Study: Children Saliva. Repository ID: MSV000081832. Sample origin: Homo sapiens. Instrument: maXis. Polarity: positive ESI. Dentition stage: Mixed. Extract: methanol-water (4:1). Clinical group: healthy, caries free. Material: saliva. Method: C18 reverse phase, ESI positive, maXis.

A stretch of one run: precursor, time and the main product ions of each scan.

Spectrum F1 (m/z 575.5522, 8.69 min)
strong (>30%): 575.5510
medium (5-30%): 573.5378 123.1147 502.4587 557.4636
weak (<5%): 500.4421 436.4153 503.4698 434.3949 224.1646 474.9984 501.4458 539.4456 484.4562 167.0570 257.2130 307.1083 563.0696 475.4593 251.0453 165.0829 231.2118 363.1629 313.1498 475.2983 319.2138 359.0129 487.0229 540.4529 119.0886 235.1209 275.2719 280.2253 558.4702 498.5952 193.1996

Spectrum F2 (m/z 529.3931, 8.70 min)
strong (>30%): 529.3917 111.1189 105.0026
medium (5-30%): 345.2071 183.1774 443.2319 83.0833 123.0079 297.1802 133.0314 417.2053 165.1643 126.0722 370.2070 217.1542 373.3409 365.2169 343.2061 359.1960 289.1076 194.9991 255.2324 325.1861 412.3769 457.4280 494.4325 527.4706 457.4693 471.4222 415.2415 431.3615 504.4210 271.1772 504.3143 218.0904 125.1284

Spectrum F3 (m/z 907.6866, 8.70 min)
strong (>30%): 601.4882 433.2980 602.4918 434.3080 603.4937
medium (5-30%): 307.2084 745.5899 178.9990 746.5927 475.4001 435.2773 435.3057 254.9961 330.2346 747.5615 889.7007 451.4723 309.2077 577.4023 239.0027 308.2068 213.0116 400.4238 466.3533 349.1724 610.3389 117.0890 297.1051 409.1780 227.1658 359.0169 240.9933 194.9964 254.9620 604.4884 875.4229

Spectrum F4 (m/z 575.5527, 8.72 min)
strong (>30%): 575.5493
medium (5-30%): 502.4576 573.5346 436.4091 123.1179 500.4528 503.4622
weak (<5%): 519.3040 437.4118 310.2781 438.4341 100.0819 484.4511 224.1594 463.2439 242.1981 501.4428 504.4565 496.4268 489.3217 124.1373 538.4552 360.1515 461.3942 529.3882 179.1088 474.4597 299.1931 291.1846 558.5175 559.1351 573.4599 138.9988 530.4010 456.4623 245.0071

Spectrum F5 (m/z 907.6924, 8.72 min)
strong (>30%): 601.4827 602.4870 433.3004 745.5720
medium (5-30%): 434.3047 603.4847 746.5753 289.1981 281.1025 747.5781 194.9940 240.9813 475.3938 179.9997 283.0851 197.0099 889.6895 238.9644 307.2142 179.0047 165.9798 393.1707 309.0508 436.2915 577.3753 729.5756 178.9682 328.0892 653.4935 425.1982 580.3784 267.9971 255.2102 180.9807 213.0000 224.9835

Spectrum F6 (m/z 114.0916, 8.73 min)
strong (>30%): 114.0909
medium (5-30%): 86.0594

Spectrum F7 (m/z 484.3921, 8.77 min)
strong (>30%): 159.0204 484.3853 439.3360 441.3566 439.3956 101.0586 440.3484 271.1504 306.1220 233.0994 95.0827 267.2397 464.4085 215.0814 124.1227 127.1117 383.2718 202.0254
medium (5-30%): 296.9332 191.1801 230.0013 271.2024 311.2741 465.4866 429.3851 239.1992 339.0158 283.2310 351.3206 457.3276 481.2884 481.4041 161.1310 239.2358 465.4559 468.4314

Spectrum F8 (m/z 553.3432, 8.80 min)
strong (>30%): 497.2793 537.4486 498.2803
medium (5-30%): 355.2826 257.2091 550.6350 538.4607 538.3081 135.1182 551.6270 124.0846 313.1805 551.3979 441.2087 299.2757 356.2882 499.2865 287.0604 121.1044 551.3685 185.1566 114.0907 265.2465 442.2135
weak (<5%): 510.0007 95.0861 123.1133 258.2185 299.1949 255.1619 299.3280 493.0769 395.4071 528.9974 497.4453 387.1864

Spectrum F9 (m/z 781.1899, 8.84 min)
strong (>30%): 781.1877
medium (5-30%): 356.0823 372.0998 505.1125 431.2428 231.1648 223.0616 267.0017 113.0721 257.9941 287.0052 250.9679 767.6223 285.0069 467.8240 299.0732 423.2535 504.1039 693.0674 778.0966 343.0159 269.1703 356.1220 445.1097 234.1772 747.6026 239.0946 303.1188 356.0435 641.9479 268.9950 344.0335 670.4374 535.2817 652.4224 778.0303

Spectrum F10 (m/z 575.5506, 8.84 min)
strong (>30%): 575.5518 123.1192 573.5308
medium (5-30%): 502.4608 503.4645 531.4036 573.5857 558.4662 436.4085 135.0988 572.4753 124.0829 532.3617 557.4620 232.2036 456.4465 438.4286 223.0571 347.2211 474.4572 515.2955 540.4427 81.0700 156.0850 165.1729 250.2332 145.0186 556.4247 290.0946 420.4106 167.1672
weak (<5%): 175.1168 139.0698 545.3710 377.2576 387.2186

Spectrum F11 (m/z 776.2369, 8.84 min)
strong (>30%): 772.6725 773.6732 371.0991 355.0683 445.1227 281.0512 299.0649 446.1227 223.0589 359.0354
medium (5-30%): 372.0931 228.9986 356.0642 341.0141 297.0814 298.0863 773.6122 271.0778 266.9977 205.0571 361.0264 184.0780 521.1251 694.0105 111.0890 547.3470 197.9942 212.9892 124.0877 179.9986 207.0285 611.4099 283.0215 373.1136 225.0739 285.0770

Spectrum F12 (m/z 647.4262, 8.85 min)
strong (>30%): 647.4210
medium (5-30%): 591.3546 479.2338 423.1746 592.3605 536.2943 424.1816
weak (<5%): 535.2928 645.6248 480.2353 645.4759 213.0822 603.4751 587.2996 367.1115 363.1741 321.1926 570.5317 101.0711 385.1988 593.3723 188.1478 261.1878 543.3922 264.2590 644.6141 404.2033 572.5423 645.5297 602.4746 459.2538 523.4382 367.2473 289.1038 199.0073 644.3728

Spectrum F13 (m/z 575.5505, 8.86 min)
strong (>30%): 575.5548 573.5379 502.4695
medium (5-30%): 139.1463 557.4548 137.1324 109.1004 558.4540 123.1047 503.4681 539.4418 556.3309 303.2090 475.4153 477.4468 241.2196 572.5236 210.1443 501.4456 138.9690 365.3391 207.2092 541.4784 241.0013 531.3743 123.1191 474.4701 254.1178 514.3717 307.1927 500.4490 120.9948 149.0440 208.1740 305.1631 164.0163

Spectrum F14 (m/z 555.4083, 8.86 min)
strong (>30%): 555.4031
medium (5-30%): 553.3890 299.2222 552.5327 553.4479 523.3989 256.2276 515.3355 265.1754 315.0800 538.4171 358.2623 355.2969 113.0355 552.4561 313.2759 235.1352 494.3123 482.4092 553.2942 519.5470 257.2081 351.2290 441.4472 271.2307 217.0818 387.2043 413.2992 206.1908 552.3665 537.4442 539.3901 517.5375 356.2990 377.9922 394.3807

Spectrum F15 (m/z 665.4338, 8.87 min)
strong (>30%): 665.4297 591.3587 481.2501 383.1448 647.4286 479.2410 394.0377 662.1190 535.3022 130.1232 663.4615 623.3807 593.3706 511.2616 498.2408 537.3120 370.1348 367.1067 316.2587 662.5997 441.1874 535.2639
medium (5-30%): 496.2739 155.0347 294.0399 359.2506 439.2046 592.3653 649.4347 593.4131 330.2862 341.0140 413.2318 623.3287 609.3844 185.1080

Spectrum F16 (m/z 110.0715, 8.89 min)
strong (>30%): 110.0708
medium (5-30%): 100.9452

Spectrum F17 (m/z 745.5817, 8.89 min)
strong (>30%): 745.5822 224.9871 239.0079 325.0743 310.0828
medium (5-30%): 411.1743 255.0066 677.4949 327.0988 323.0988 300.0714 478.2674 678.4892 184.1122 311.0731 427.1277 493.2609 101.0717 117.0905 361.1508 505.1079 593.3814 222.9731 197.0585 400.9814 168.0549 238.9832 326.0771 496.2882 355.1476 623.3826 679.5003 645.4440 663.4731 697.3901 439.2094

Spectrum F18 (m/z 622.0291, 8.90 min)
strong (>30%): 622.0336
medium (5-30%): 335.2217 540.0026 290.9223 511.2719
weak (<5%): 455.1956 263.1744 313.1790 348.1826 498.2984 237.1465 619.4572 154.1063 456.2177 368.2469 189.0780 253.2190 436.0096 343.0770 333.9488 351.9639 454.9920 227.9158 361.1569 379.1606 478.0079 206.9692 399.1280 541.0016 619.4902 429.0910 373.9695 420.2769 179.0354 417.9616 457.9911

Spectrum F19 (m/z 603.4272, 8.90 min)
strong (>30%): 603.4344 601.4885 207.0974 601.5709 283.1522 313.2350 179.0019 359.2070
medium (5-30%): 345.2086 177.0882 329.1963 229.0030 475.2949 127.0359 307.1117 569.4470 259.2199 104.9979 364.1733 563.3666 178.0875 251.0444 101.0598 263.0969 476.2940 145.0479 164.9808 181.0529 180.9971 194.9900 363.1585 259.2597 493.3845 413.4137 97.1014 528.4779

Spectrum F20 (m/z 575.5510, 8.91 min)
strong (>30%): 575.5492 573.5369
medium (5-30%): 500.4383 503.4712 502.4604 295.2528 153.1653 555.4882 497.4297 356.9742 409.1656 245.2192 155.0704 495.2743 341.2498 438.4335 532.4004 124.0848 192.1401 239.0090 529.3876 436.4383 364.2216 411.3379 363.2282 228.1399 501.4687 482.4314 501.4419 558.5107 404.2893 404.4775 521.0261 572.5033 503.3023 404.4525

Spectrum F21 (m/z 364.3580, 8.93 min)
strong (>30%): 364.3592
medium (5-30%): 137.0687 97.1031 190.0722 304.2168 347.3495 109.1002 163.1510 347.3799 98.1007 255.2427 278.2783 137.1336 331.3387 181.1935 151.1369 326.0301 328.4019
weak (<5%): 349.3421 362.3312 177.1611

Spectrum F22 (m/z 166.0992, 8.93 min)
strong (>30%): 166.0977
medium (5-30%): 148.0921 123.0546 125.0764

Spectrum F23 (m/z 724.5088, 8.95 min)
strong (>30%): 679.4473 724.5090 680.4580
medium (5-30%): 605.3788 493.2506 549.3112 661.4372 623.3868 662.4352 437.1869 439.2016 511.2552 494.2559 606.3721 567.3258 624.3884 455.1974 568.3257 550.3214 495.2594 681.4379 466.2620 510.2544 381.1170 607.3986 438.1932 512.2586 663.4434
weak (<5%): 97.0648 526.3946 549.2626 679.5591 567.3986 339.0746 456.2089 682.4515

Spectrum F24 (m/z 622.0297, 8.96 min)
strong (>30%): 622.0286
medium (5-30%): 290.9333 349.9727 331.9601 269.9383 432.9762 385.3534 390.2279 475.9916 576.3689 262.2528 481.2676 519.3195 159.1167 270.9252
weak (<5%): 386.0786 151.0790 225.9016 457.9263 602.3458 169.0053 415.9722 245.9691 239.0919 515.3441 333.9591 465.4256 411.9809 542.4030 352.9384 492.2267 185.9502 592.4062 351.9662 604.4627 540.0184

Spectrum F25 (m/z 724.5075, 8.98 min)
strong (>30%): 724.5068 679.4506 623.3853
medium (5-30%): 680.4498 511.2583 661.4495 455.2041 383.1363 439.2008 605.3698 493.2433 605.3940 550.3236 437.1959 549.3166 625.3786 606.3767 568.3235 512.2646 440.2180 495.2657 494.2665 475.4196 567.3374 681.4413 382.1214 507.2613 662.4438 513.2830 551.3265 381.1445 438.1983 605.2751 624.3671 307.1227 529.2547

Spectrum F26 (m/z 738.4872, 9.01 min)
strong (>30%): 679.4473 680.4526 511.2567
medium (5-30%): 439.2029 661.4402 383.1425 568.3253 681.4492 327.0775 437.1941 381.1400 493.2526 624.3835 455.1949 339.0746 623.3822 495.2665 512.2562 151.1098 261.1555 208.1036 679.5670 193.1540 637.3838 101.0690 567.3408 442.3014 181.1597 415.2671 581.4456 370.1728 681.4917 225.2516 549.3098 468.3041 429.0891

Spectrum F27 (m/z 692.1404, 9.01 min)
strong (>30%): 692.1374
medium (5-30%): 690.1916 356.0738 359.0666 341.1956 649.4069 357.0612 689.3979 105.0025 387.0602 416.3240 674.3315 593.3587 160.1081 374.1224 427.1569 567.3027 689.1610 255.1781 283.0631 299.0748 374.0921 363.1474 689.5225 580.3354
weak (<5%): 354.6521 646.4405 95.0868 255.0788 311.2326 287.0072 301.0480 387.2548 440.1868 371.2448 690.5513

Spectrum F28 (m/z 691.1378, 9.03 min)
strong (>30%): 691.1398
medium (5-30%): 357.0691 281.0497 372.0973 689.1859 374.0922 373.0944 223.0635 299.0608 282.0449 298.0802 283.0469 689.4918
weak (<5%): 358.0662 129.0936 208.0318 355.0704 295.9326 394.4048 248.9805 225.0646 117.0901 300.0637 225.0369 358.0900 649.3867 248.2403 167.0988 432.1176 591.3781 343.0149 357.0353 674.2803 631.1815 447.0445 213.0417

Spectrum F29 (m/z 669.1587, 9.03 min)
strong (>30%): 355.0717 371.1022 297.0860 281.0501 372.1056 356.0678
medium (5-30%): 285.0067 299.0675 357.0706 266.9998 341.0210 225.0436 373.0920 429.0886 430.0851 223.0621 282.0424 239.0974 431.0965 343.0193 267.9948 359.0304 207.0359 145.1039 283.0313 342.0148 581.4102 250.9629 224.0613 287.0060 301.0632
weak (<5%): 269.1255 667.5863 147.0677 360.0038 355.1435

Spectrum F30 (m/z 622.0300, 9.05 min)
strong (>30%): 622.0299
medium (5-30%): 269.9431 137.0104 620.4539 315.2225 117.0897 475.9906 175.1336 619.4496 123.0865 422.2118 266.9959 291.9330 248.1660 396.9488 619.5059 431.0931 558.0208 356.9526
weak (<5%): 287.9394 539.9894 229.9231 227.9571 330.2122 353.1655 180.9964 313.1169 252.9310 289.9422 619.5452 456.0165 227.9224 392.2477 263.9434 193.1943 477.9885
